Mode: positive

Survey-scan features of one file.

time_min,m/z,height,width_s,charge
12.92,153.958,1.5e1,5,-
12.92,128.954,1.5e1,5,-
12.92,101.010,9.1e0,4,-
12.92,167.985,7.1e0,2,-
12.93,429.321,3.2e1,6,-
12.94,385.297,2.9e1,4,-
12.95,101.508,1.0e1,9,-
12.95,159.973,9.1e0,3,-
12.95,158.963,4.6e1,19,-
12.95,158.004,7.1e0,3,-
12.96,117.959,1.4e1,10,-
12.96,531.270,9.1e0,4,-
12.97,363.316,2.3e1,6,-
12.98,509.284,2.7e1,8,-
12.98,102.087,9.1e0,3,-
13.00,182.969,3.7e1,4,-
13.00,165.987,1.9e1,5,-
13.00,341.261,1.3e1,7,-
13.01,565.206,1.5e1,2,-
13.01,101.505,1.2e1,6,-
13.01,438.396,8.9e0,4,-
13.02,143.958,4.5e1,3,-
13.02,241.886,3.3e1,6,-
13.02,125.967,8.1e0,3,-
13.03,115.965,3.5e1,31,-
13.03,100.014,1.6e1,5,-
13.04,114.015,1.0e1,6,-
13.05,186.968,3.8e1,4,-
13.05,424.354,9.1e0,5,-
13.06,335.259,9.1e0,5,-
13.06,154.969,2.5e1,7,-
13.06,108.962,8.1e0,7,-
13.07,570.448,1.0e1,7,-
13.07,137.986,6.9e0,5,-
13.09,165.984,1.8e1,2,-
13.09,182.187,7.1e0,4,-
13.10,158.009,8.1e0,3,-
13.12,182.971,4.3e1,4,-
13.12,101.070,2.0e1,17,-
13.12,142.989,1.7e1,8,-
13.14,141.958,5.4e1,11,-
13.16,137.967,1.5e1,8,-
13.16,100.956,8.3e0,6,-
13.16,130.969,8.1e0,5,-
13.17,110.519,1.1e1,2,-
13.19,142.994,1.5e1,4,-
13.19,114.013,1.2e1,4,-
13.19,108.018,1.0e1,4,-
13.19,153.959,8.6e0,4,-
13.19,113.513,6.3e0,4,-
13.21,241.890,3.4e1,5,-
13.22,241.885,3.1e1,10,-
13.23,140.996,3.7e1,6,-
13.23,102.090,1.4e1,8,-
13.24,243.886,3.5e1,18,-
13.25,100.011,2.3e1,29,-
13.25,245.881,1.8e1,4,-
13.27,101.008,1.2e1,7,-
13.27,570.462,9.1e0,4,-
13.27,178.991,8.1e0,4,-
13.27,126.960,7.1e0,7,-
13.28,130.966,9.1e0,6,-
13.28,417.248,2.1e1,8,-
13.29,340.358,1.8e1,12,-
13.29,101.074,1.7e1,6,-
13.30,117.958,1.1e1,4,-
13.31,115.967,3.0e1,9,-
13.31,145.951,2.5e1,10,-
13.32,337.272,3.7e1,12,-
13.32,531.374,1.2e1,4,-
13.32,159.971,7.1e0,4,-
13.33,111.979,1.1e1,3,-
13.34,286.913,7.1e0,4,-
13.34,140.994,4.1e1,6,-
13.34,183.969,9.4e0,5,-
13.36,182.959,3.6e1,4,-
13.36,256.920,1.9e1,6,-
13.36,156.991,1.7e1,4,-
13.36,284.914,1.5e1,4,-
13.37,154.966,1.5e1,4,-
13.37,137.962,1.2e1,7,-
13.39,101.071,1.6e1,9,-
13.39,125.966,1.3e1,2,-
13.39,201.011,9.1e0,6,-
13.39,243.888,3.9e1,3,-
13.40,182.964,5.1e1,5,-
13.40,160.985,8.1e0,4,-
13.40,102.506,7.1e0,8,-
13.41,140.998,3.8e1,5,-
13.41,153.962,1.1e1,2,-
13.42,223.991,2.1e1,5,-
13.42,443.338,1.5e1,4,-
13.43,182.188,7.0e0,5,-
13.45,241.887,3.0e1,5,-
13.45,112.969,9.1e0,6,-
13.46,101.068,1.7e1,4,-
13.46,142.995,1.5e1,5,-
13.46,124.960,7.1e0,9,-
13.47,245.880,2.2e1,5,-
13.48,243.880,3.8e1,4,-
13.49,144.988,1.6e1,4,-
13.49,417.243,1.1e1,5,-
13.49,424.367,8.1e0,7,-
13.49,160.982,7.1e0,6,-
13.50,114.015,1.0e1,9,-
13.50,128.948,1.0e1,7,-
13.51,141.957,4.8e1,4,-
13.53,158.966,2.4e1,4,-
13.54,113.016,4.1e1,47,-
13.54,790.593,8.1e0,6,-
13.55,182.960,3.3e1,3,-
13.55,128.948,1.0e1,7,-
13.55,438.403,8.4e0,3,-
13.56,145.952,2.0e1,6,-
13.56,165.986,1.7e1,8,-
13.57,115.966,3.4e1,4,-
13.57,256.913,1.3e1,5,-
13.57,125.966,1.2e1,2,-
13.57,102.509,8.1e0,4,-
13.57,137.962,8.1e0,4,-
13.59,158.962,2.9e1,6,-
13.60,337.274,2.9e1,5,1
13.60,101.072,2.4e1,11,-
13.60,161.973,7.1e0,6,-
13.60,101.967,6.8e0,5,-
13.61,154.974,1.6e1,5,-
13.61,182.967,4.3e1,4,-
13.61,270.093,3.0e1,4,-
13.61,491.268,2.2e1,6,-
13.61,142.989,1.7e1,4,-
13.61,102.093,8.8e0,5,-
13.62,270.098,4.7e1,9,-
13.62,448.251,2.7e1,6,-
13.62,241.888,2.4e1,4,-
13.63,302.979,3.4e1,7,-
13.63,110.019,3.2e1,11,-
13.63,290.611,2.6e1,6,-
13.63,112.515,2.5e1,6,-
13.64,483.271,4.6e1,10,-
13.64,541.186,3.1e1,4,-
13.65,505.256,5.1e1,9,-
13.65,304.973,1.6e1,5,-
13.65,269.096,1.3e1,5,-
13.66,141.959,4.0e1,5,-
13.66,125.968,1.0e1,5,-
13.67,100.959,9.1e0,10,-
13.67,878.654,9.1e0,4,-
13.68,291.606,1.5e1,4,2
13.68,140.953,1.2e1,6,-
13.70,163.989,7.1e0,7,-
13.71,505.249,4.8e1,5,-
13.71,540.191,2.6e1,5,-
13.71,142.993,2.2e1,7,-
13.71,579.213,8.1e0,3,-
13.72,302.980,3.8e1,4,-
13.72,141.956,3.8e1,10,-
13.72,101.508,1.7e1,14,-
13.72,128.953,1.4e1,5,-
13.72,839.563,8.1e0,7,-
13.72,304.979,1.4e1,4,-
13.73,182.963,4.5e1,6,-
13.73,336.313,1.4e1,6,-
13.73,790.577,1.2e1,4,-
13.74,140.996,4.7e1,12,-
13.74,245.878,2.0e1,4,-
13.75,223.990,2.6e1,11,-
13.76,186.981,3.8e1,4,-
13.76,241.884,3.5e1,6,-
13.76,101.069,2.2e1,9,-
13.77,590.563,8.1e0,6,-
13.78,182.964,4.9e1,5,-
13.78,165.986,2.1e1,6,-
13.78,399.304,1.7e1,8,-
13.79,115.965,3.4e1,13,-
13.79,337.267,1.3e1,5,-
13.80,154.964,1.5e1,6,-
13.80,658.509,6.7e0,4,-
13.80,760.575,6.1e0,5,-
13.81,468.386,1.6e1,3,-
13.81,746.555,1.6e1,4,-
13.83,110.016,2.8e1,9,-
13.83,182.188,1.0e1,6,-
13.83,128.949,1.0e1,3,-
13.84,145.954,2.6e1,9,-
13.85,443.340,1.4e1,5,-
13.85,482.392,1.3e1,5,-
13.86,141.959,4.3e1,8,-
13.86,113.965,2.9e1,18,-
13.86,117.958,1.5e1,9,-
13.86,137.965,1.3e1,5,-
13.86,385.298,1.1e1,5,-
13.86,363.314,1.1e1,4,-
13.86,101.961,9.7e0,8,-
13.88,243.885,5.6e1,22,-
13.89,149.987,9.1e0,4,-
13.89,112.516,3.6e1,14,-
13.89,158.962,1.9e1,3,-
13.90,101.073,2.0e1,9,-
13.91,245.882,2.3e1,5,-
13.91,443.335,1.1e1,5,-
13.92,140.993,4.8e1,18,-
13.92,115.967,3.3e1,3,-
13.92,145.958,3.1e1,13,-
13.92,110.017,2.9e1,26,-
13.92,101.009,1.4e1,28,-
13.92,153.979,6.5e0,4,-
13.93,138.978,1.4e1,14,-
13.93,614.484,1.2e1,9,-
13.93,337.267,1.2e1,7,-
13.94,223.985,2.8e1,10,-
13.94,115.963,2.7e1,3,-
13.94,142.992,1.6e1,10,-
13.94,117.963,1.6e1,8,-
13.94,114.015,1.2e1,17,-
13.95,145.951,3.1e1,4,-
13.96,286.908,1.4e1,7,-
13.96,195.993,8.1e0,5,-
13.98,223.992,3.4e1,7,-
13.99,285.910,8.1e0,8,-
14.00,245.882,2.7e1,12,-
14.01,452.428,9.1e0,4,-
14.03,165.987,1.7e1,6,-
14.03,102.508,8.7e0,3,-
14.04,115.966,3.8e1,40,-
14.04,790.582,1.4e1,3,-
14.04,128.947,7.2e0,4,-
14.04,648.620,7.1e0,3,-
14.05,614.494,1.3e1,4,-
14.05,795.567,1.1e1,4,-
14.05,146.979,7.1e0,4,-
14.05,186.981,3.6e1,12,-
14.06,141.982,4.1e1,4,-
14.06,241.886,3.2e1,14,-
14.06,141.956,3.1e1,4,-
14.06,401.290,8.1e0,9,-
14.06,102.131,8.1e0,5,-
14.07,538.512,1.3e1,5,-
14.08,182.967,3.9e1,16,-
14.08,751.525,1.3e1,9,-
14.08,378.352,1.3e1,4,-
14.08,522.499,7.1e0,2,-
14.09,567.571,8.1e0,3,-
14.10,141.960,3.3e1,6,-
14.10,751.504,1.6e1,4,-
14.10,102.503,1.0e1,6,-
14.10,183.954,8.1e0,5,-
14.10,594.592,6.9e0,4,-
14.11,113.963,2.2e1,3,-
14.11,110.517,8.1e0,3,-
14.11,188.976,7.1e0,3,-
14.12,568.579,1.0e1,5,-
14.12,429.330,7.1e0,8,-
14.13,352.310,1.7e1,3,-
14.13,576.400,7.0e0,4,-
14.14,165.987,2.4e1,5,-
14.14,540.448,7.1e0,6,-
14.15,245.882,2.7e1,12,-
14.15,244.883,9.1e0,4,-
14.16,335.153,4.7e1,3,-
14.16,452.400,1.2e1,7,-
14.16,639.165,1.0e1,4,-
14.17,144.986,1.8e1,9,-
14.17,494.465,1.3e1,3,-
14.17,590.567,1.2e1,4,-
14.17,661.225,7.1e0,5,-
14.18,117.961,1.6e1,10,-
14.18,102.089,1.2e1,4,-
14.18,707.493,9.1e0,7,-
14.18,242.885,7.1e0,9,-
14.18,703.548,7.1e0,4,-
14.19,115.963,3.0e1,8,-
14.19,125.970,1.0e1,3,-
14.20,113.015,4.7e1,38,-
14.20,113.966,2.1e1,2,-
14.20,158.965,1.6e1,4,-
14.20,156.989,1.0e1,4,-
14.20,440.445,8.1e0,3,-
14.20,630.561,7.1e0,5,-
14.21,590.549,8.6e0,5,-
14.21,620.619,8.1e0,4,-
14.23,531.403,9.6e0,6,-
14.23,242.885,7.1e0,9,-
14.25,140.995,5.3e1,16,-
14.25,540.561,1.1e1,3,-
14.25,125.974,8.2e0,6,-
14.25,467.435,8.1e0,3,-
14.26,284.913,2.8e1,4,-
14.26,524.512,8.1e0,3,-
14.26,662.659,7.1e0,3,-
14.27,223.990,2.7e1,8,-
14.27,634.629,1.5e1,5,-
14.27,548.498,1.0e1,7,-
14.28,546.489,1.0e1,5,-
14.28,456.458,6.9e0,5,-
14.29,245.883,2.7e1,8,-
14.29,113.963,2.1e1,7,-
14.29,142.987,2.1e1,5,-
14.29,618.574,8.1e0,10,-
14.30,182.968,4.2e1,7,-
14.30,101.008,1.9e1,7,-
14.30,101.510,1.3e1,3,-
14.30,608.605,1.3e1,5,-
14.30,646.630,9.1e0,5,-
14.30,100.958,9.1e0,5,-
14.31,140.995,4.8e1,9,-
14.31,490.428,1.1e1,4,-
14.32,594.604,1.2e1,3,-
14.32,112.517,4.1e1,32,-
14.32,241.889,2.4e1,6,-
14.32,570.461,1.1e1,6,-
14.32,182.183,1.1e1,4,-
14.33,313.897,1.2e1,4,-
14.33,137.965,1.1e1,4,-
14.34,526.440,1.5e1,6,-
14.34,114.015,1.2e1,15,-
14.35,186.980,3.8e1,10,-
14.35,142.992,2.6e1,9,-
14.35,482.398,9.1e0,5,-
14.35,642.600,8.1e0,6,-
14.37,137.970,1.1e1,8,-
14.37,531.378,1.0e1,5,-
14.38,241.883,2.9e1,6,-
14.38,422.376,1.6e1,6,-
14.38,606.589,1.5e1,3,-
14.38,100.961,1.3e1,8,-
14.38,494.451,1.2e1,3,-
14.38,408.358,9.4e0,3,-
14.40,102.095,8.1e0,5,-
14.42,144.986,1.4e1,3,-
14.42,183.968,9.2e0,4,-
14.43,593.575,1.3e1,3,-
14.43,313.910,1.2e1,6,-
14.43,478.450,1.2e1,12,-
14.43,596.604,1.0e1,4,-
14.43,100.012,2.5e1,47,-
14.43,158.962,1.8e1,10,-
14.43,494.471,1.5e1,4,-
14.43,602.559,1.0e1,3,-
14.43,538.541,9.1e0,3,-
14.43,128.950,6.1e0,4,-
14.44,608.606,1.4e1,6,-
14.45,245.880,3.3e1,5,-
14.45,522.494,1.2e1,4,-
14.45,125.972,9.7e0,3,-
14.45,185.988,9.6e0,8,-
14.46,639.154,1.0e1,5,-
14.46,927.253,8.1e0,6,-
14.47,223.986,3.0e1,3,-
14.47,548.511,1.6e1,4,-
14.47,147.951,9.8e0,6,-
14.47,443.348,9.1e0,4,-
14.47,146.977,7.1e0,4,-
14.48,156.990,9.8e0,10,-
14.49,632.613,1.0e1,8,-
14.49,366.327,8.1e0,5,-
14.49,367.189,2.1e1,4,-
14.49,102.091,7.1e0,8,-
14.49,377.330,7.1e0,4,-
14.50,113.962,1.8e1,3,-
14.50,544.490,8.0e0,4,-
14.51,117.961,1.6e1,9,-
14.51,524.523,1.4e1,4,-
14.51,636.635,1.2e1,5,-
14.51,498.488,8.1e0,4,-
14.52,113.013,4.5e1,6,-
14.52,110.019,2.5e1,10,-
14.52,100.010,2.2e1,8,-
14.53,100.016,1.9e1,5,-
14.53,542.458,9.1e0,4,-
14.53,556.487,9.1e0,3,-
14.54,576.543,1.5e1,4,-
14.54,578.558,1.5e1,7,-
14.54,632.594,1.4e1,5,-
14.54,492.451,1.3e1,4,-
14.54,639.119,9.7e0,5,-
14.54,154.969,1.0e1,4,-
14.54,662.664,6.2e0,6,-
14.55,158.964,1.1e1,4,-
14.55,535.501,7.1e0,5,-
14.56,145.954,2.9e1,9,-
14.56,110.016,2.0e1,5,-
14.56,144.983,1.8e1,5,-
14.56,114.015,1.4e1,14,-
14.56,622.611,1.1e1,5,-
14.56,539.515,7.1e0,6,-
14.57,438.388,1.0e1,4,-
14.57,581.577,8.3e0,4,-
14.58,138.977,1.3e1,5,-
14.58,674.662,9.1e0,2,-
14.59,101.070,2.5e1,42,-
14.59,142.987,2.3e1,8,-
14.59,512.516,1.2e1,8,-
14.59,256.915,1.2e1,6,-
14.60,541.189,2.0e1,4,-
14.60,391.284,9.5e0,3,-
14.60,102.129,9.1e0,3,-
14.61,448.250,4.2e1,3,-
14.61,313.903,9.1e0,3,-
14.62,137.964,1.2e1,12,-
14.62,563.522,7.1e0,3,-
